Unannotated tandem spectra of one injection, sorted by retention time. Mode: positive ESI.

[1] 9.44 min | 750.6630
HIGH, above 40% of base peak: m/z 750.656, 549.486
MID, 10-40%: m/z 477.395
LOW, below 10%: m/z 743.621, 715.594, 591.533, 577.518, 575.501, 563.503, 561.478, 533.452, 521.459, 509.449, 505.426, 495.447, 493.425, 491.405, 479.412, 463.376, 453.393, 451.377, 257.216, 88.113

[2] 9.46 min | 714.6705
HIGH, above 40% of base peak: m/z 553.510, 552.505, 441.384, 440.382
MID, 10-40%: m/z 581.541, 551.501, 497.445, 496.445, 469.415, 439.377, 412.349
LOW, below 10%: m/z 613.388, 547.585, 525.481, 525.469, 524.482, 524.458, 523.465, 523.455, 495.443, 468.426, 468.406, 467.405, 413.352, 411.347, 240.237, 239.228, 127.111

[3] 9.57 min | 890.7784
HIGH, above 40% of base peak: m/z 890.771, 591.497
MID, 10-40%: m/z 873.749, 617.512, 603.533, 577.517, 575.502
LOW, below 10%: m/z 855.740, 619.524, 599.502, 593.512, 589.479, 579.529, 573.484, 571.466, 569.455, 545.454

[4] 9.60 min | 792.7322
HIGH, above 40% of base peak: m/z 775.667, 575.492, 574.489, 519.429, 518.427, 497.446, 496.444, 495.434, 494.426, 493.418
MID, 10-40%: m/z 757.656, 603.528, 602.522, 577.507, 576.506, 573.484, 547.458, 546.458, 522.459, 521.448, 520.445, 517.426, 492.412, 491.406
LOW, below 10%: m/z 605.544, 601.516, 549.474, 548.477, 545.455, 523.460, 468.411, 263.234, 262.222, 261.221

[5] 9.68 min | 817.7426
HIGH, above 40% of base peak: m/z 800.680, 600.506, 522.458
MID, 10-40%: m/z 782.673, 599.501, 574.492, 572.474, 546.457, 544.444, 521.455, 520.443, 519.438, 518.426, 517.423
LOW, below 10%: m/z 815.090, 602.519, 576.503, 573.481, 571.469, 550.489, 548.474, 547.469, 545.454, 543.440, 496.442, 339.288, 262.224, 261.221, 257.211, 244.213, 243.211

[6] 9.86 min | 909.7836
HIGH, above 40% of base peak: m/z 824.678
LOW, below 10%: m/z 900.721, 865.663, 851.703, 849.675, 808.575, 604.536, 59.063

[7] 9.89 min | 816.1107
HIGH, above 40% of base peak: m/z 184.072
MID, 10-40%: m/z 481.422, 124.996

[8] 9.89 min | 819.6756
HIGH, above 40% of base peak: m/z 802.700, 602.522, 574.491, 546.459, 545.456, 524.475, 522.459, 521.456, 520.444
MID, 10-40%: m/z 784.686, 601.518, 576.506, 575.503, 573.486, 550.491, 548.475, 547.472, 523.471, 519.441
LOW, below 10%: m/z 817.110, 604.536, 603.536, 578.524, 549.487, 518.427, 517.427, 496.445, 495.441, 313.273, 285.243, 264.241, 263.236, 262.225, 261.221

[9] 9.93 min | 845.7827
HIGH, above 40% of base peak: m/z 828.711, 600.504, 599.501, 574.488, 572.473, 550.488, 549.485, 548.472, 547.470, 546.458
MID, 10-40%: m/z 810.702, 602.520, 576.505, 575.502, 573.486, 571.470, 545.455, 261.221
LOW, below 10%: m/z 843.038, 628.535, 627.530, 601.516, 522.457, 521.454, 339.289, 337.274, 318.249, 317.248, 313.274, 311.258, 285.242, 264.239, 263.237, 262.225, 243.210, 211.204

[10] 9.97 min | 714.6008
HIGH, above 40% of base peak: m/z 714.599, 369.351
MID, 10-40%: m/z 385.350, 367.334
LOW, below 10%: m/z 287.280, 257.235, 243.214, 161.135, 149.136, 147.116

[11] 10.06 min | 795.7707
HIGH, above 40% of base peak: m/z 578.521, 550.490, 522.459, 521.456, 496.444, 495.441
MID, 10-40%: m/z 577.519, 552.506, 549.487, 524.475, 523.471
LOW, below 10%: m/z 778.697, 606.553, 605.549, 551.502, 494.428, 493.424, 265.254

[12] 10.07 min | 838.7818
HIGH, above 40% of base peak: m/z 773.542, 761.522, 761.498, 551.509, 522.461, 88.113
MID, 10-40%: m/z 821.752, 791.586, 791.545, 579.528, 536.466, 523.483, 523.460, 495.438, 184.074, 88.075, 74.100, 59.064

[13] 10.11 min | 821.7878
HIGH, above 40% of base peak: m/z 604.536, 576.504, 575.501, 548.473, 547.470, 524.472, 523.470, 522.458
MID, 10-40%: m/z 603.532, 578.520, 550.489, 549.485, 521.455, 520.443, 519.439
LOW, below 10%: m/z 819.114, 804.713, 786.701, 577.516, 552.507, 551.499, 313.273, 285.241, 264.240, 263.236, 211.204

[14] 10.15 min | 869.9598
HIGH, above 40% of base peak: m/z 601.518, 577.515, 575.504, 573.488, 551.502, 549.488, 547.474
MID, 10-40%: m/z 829.684, 782.604, 551.529, 524.498
LOW, below 10%: m/z 782.551, 545.473, 523.482, 311.234, 102.128

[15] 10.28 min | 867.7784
HIGH, above 40% of base peak: m/z 88.114
MID, 10-40%: m/z 88.077
LOW, below 10%: m/z 865.034, 579.545, 551.502, 550.487, 89.117

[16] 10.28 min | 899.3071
HIGH, above 40% of base peak: m/z 577.518
MID, 10-40%: m/z 882.761, 881.754, 626.521, 625.518, 603.534, 601.516, 600.507, 599.503, 578.521, 575.502
LOW, below 10%: m/z 899.303, 880.849, 863.754, 604.538, 602.523, 597.487, 576.506, 551.502, 339.289, 313.273, 287.238, 269.227, 203.179

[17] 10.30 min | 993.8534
HIGH, above 40% of base peak: m/z 976.701, 933.686, 853.729
MID, 10-40%: m/z 976.809, 976.668, 933.746, 853.753, 848.742, 719.614, 550.478, 549.491, 161.091, 88.111
LOW, below 10%: m/z 934.729, 855.705, 577.532, 551.519, 163.128, 88.076, 74.105

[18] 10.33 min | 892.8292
HIGH, above 40% of base peak: m/z 892.821
MID, 10-40%: m/z 88.113
LOW, below 10%: m/z 889.935, 875.869, 875.718, 857.709, 827.651, 605.554, 579.531, 577.514, 576.503, 575.504, 575.382, 551.502, 264.276, 100.113, 88.077, 60.083

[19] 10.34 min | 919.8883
HIGH, above 40% of base peak: m/z 614.893, 613.890, 88.114
MID, 10-40%: m/z 615.895
LOW, below 10%: m/z 612.880, 606.553, 89.116, 88.077

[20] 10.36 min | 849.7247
HIGH, above 40% of base peak: m/z 576.506, 575.503, 552.506
MID, 10-40%: m/z 604.538, 578.521, 577.519, 551.503, 550.491, 549.488
LOW, below 10%: m/z 832.743, 603.532, 548.474, 547.471, 313.274, 263.237

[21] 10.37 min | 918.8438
HIGH, above 40% of base peak: m/z 613.890
MID, 10-40%: m/z 918.840, 614.896
LOW, below 10%: m/z 612.884

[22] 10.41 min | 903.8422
HIGH, above 40% of base peak: m/z 886.782, 606.543, 605.540, 604.531, 603.526, 602.519
MID, 10-40%: m/z 630.545, 629.540, 601.512, 600.507, 579.525
LOW, below 10%: m/z 900.922, 868.769, 628.533, 608.558, 607.554, 599.505, 580.527, 578.521, 577.515

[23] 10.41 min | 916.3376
HIGH, above 40% of base peak: m/z 916.336, 612.884, 611.878
MID, 10-40%: m/z 613.891
LOW, below 10%: m/z 614.892, 610.871

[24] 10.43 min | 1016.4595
HIGH, above 40% of base peak: m/z 956.722, 369.363, 369.343, 116.143
MID, 10-40%: m/z 370.360, 133.980, 116.107
LOW, below 10%: m/z 161.137, 146.121, 117.143

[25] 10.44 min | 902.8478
HIGH, above 40% of base peak: m/z 885.779, 629.540, 605.540, 604.536, 603.526, 602.520, 601.511
MID, 10-40%: m/z 867.766, 628.535, 607.555, 606.554, 600.503, 579.523, 578.521, 577.513
LOW, below 10%: m/z 899.927, 631.555, 627.532, 599.500, 576.505, 573.490, 553.508, 552.506, 551.500, 341.298, 340.293, 339.289, 290.253, 289.252, 265.250, 263.236, 261.221

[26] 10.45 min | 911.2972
HIGH, above 40% of base peak: m/z 906.761
MID, 10-40%: m/z 829.712, 610.859, 609.873, 609.839, 608.856, 607.851, 606.852
LOW, below 10%: m/z 829.755, 628.536, 625.513, 612.862, 611.867, 610.892, 608.886, 606.824, 604.533, 102.131

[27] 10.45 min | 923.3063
HIGH, above 40% of base peak: m/z 923.306
LOW, below 10%: m/z 863.370, 634.867, 623.503, 578.526, 311.231, 116.142, 88.120, 88.112, 88.079, 87.894

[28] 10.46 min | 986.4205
HIGH, above 40% of base peak: m/z 986.408
MID, 10-40%: m/z 102.132, 100.114, 88.115
LOW, below 10%: m/z 632.646, 604.596, 369.350, 116.146, 102.127, 101.116, 88.078

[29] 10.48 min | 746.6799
HIGH, above 40% of base peak: m/z 746.688
MID, 10-40%: m/z 369.357, 184.073, 100.113
LOW, below 10%: m/z 605.556, 605.539, 414.982, 369.336, 317.177, 102.130, 83.090, 74.098

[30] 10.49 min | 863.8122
HIGH, above 40% of base peak: m/z 606.552, 590.519, 578.522, 576.509, 566.521, 564.504, 563.504
MID, 10-40%: m/z 605.548, 604.540, 592.535, 589.516, 577.516, 575.501, 565.518, 562.487, 561.481
LOW, below 10%: m/z 861.037, 846.763, 618.550, 603.534, 591.540, 580.539, 552.504, 550.493, 549.500, 342.303, 340.292, 339.295, 313.271

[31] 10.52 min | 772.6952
HIGH, above 40% of base peak: m/z 772.694
MID, 10-40%: m/z 100.114
LOW, below 10%: m/z 370.368, 344.203, 343.195, 184.071, 83.088, 55.060

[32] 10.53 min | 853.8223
HIGH, above 40% of base peak: m/z 580.527, 579.525, 578.521, 554.511, 553.508
MID, 10-40%: m/z 577.517, 552.503, 551.496
LOW, below 10%: m/z 836.771, 608.560, 607.557, 606.558, 582.541, 581.541, 550.492

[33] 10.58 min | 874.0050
HIGH, above 40% of base peak: m/z 856.843, 600.506, 577.523, 576.503, 575.510, 574.591, 574.488
MID, 10-40%: m/z 856.769, 856.733, 786.612, 758.586, 603.531, 602.522, 601.513, 600.607, 599.511, 599.492, 578.514, 576.609, 573.489, 551.497
LOW, below 10%: m/z 856.889, 838.733, 758.564, 617.629, 616.626, 602.612, 591.527, 589.589, 577.558, 575.480, 552.509, 551.514, 313.280, 264.275, 252.264

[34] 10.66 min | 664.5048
HIGH, above 40% of base peak: m/z 369.350
MID, 10-40%: m/z 608.388
LOW, below 10%: m/z 629.538, 551.326, 496.276, 495.248, 440.194, 367.330, 233.223, 229.197, 219.214, 161.125, 147.120

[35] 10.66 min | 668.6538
HIGH, above 40% of base peak: m/z 371.359, 370.355, 369.352
LOW, below 10%: m/z 244.214, 161.133, 147.117

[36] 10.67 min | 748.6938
HIGH, above 40% of base peak: m/z 748.695, 100.113
LOW, below 10%: m/z 370.356, 369.350, 319.195, 83.087

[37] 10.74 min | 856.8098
HIGH, above 40% of base peak: m/z 856.810
MID, 10-40%: m/z 583.547, 582.542, 581.536, 555.516, 554.512, 553.507
LOW, below 10%: m/z 773.551, 761.515, 611.575, 610.573, 608.562, 600.497, 580.546, 580.523, 579.527, 553.550, 552.509, 551.509, 551.482

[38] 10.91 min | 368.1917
HIGH, above 40% of base peak: m/z 281.103, 149.138
MID, 10-40%: m/z 243.205, 102.128

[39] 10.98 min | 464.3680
HIGH, above 40% of base peak: m/z 464.369, 447.115, 74.098
MID, 10-40%: m/z 447.147, 431.096, 381.207, 343.024, 341.012
LOW, below 10%: m/z 446.387, 431.065, 429.078, 343.004, 342.024, 326.996, 326.982, 148.064, 147.068, 100.113, 88.115, 84.086, 73.874

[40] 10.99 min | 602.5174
HIGH, above 40% of base peak: m/z 602.512, 88.113
LOW, below 10%: m/z 254.147, 252.268, 88.074

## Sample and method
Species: Homo sapiens
Run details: treatment: rest; material: plasma; clinical group: healthy control; method: reversed-phase LC-MS, positive mode, QTOF
Title: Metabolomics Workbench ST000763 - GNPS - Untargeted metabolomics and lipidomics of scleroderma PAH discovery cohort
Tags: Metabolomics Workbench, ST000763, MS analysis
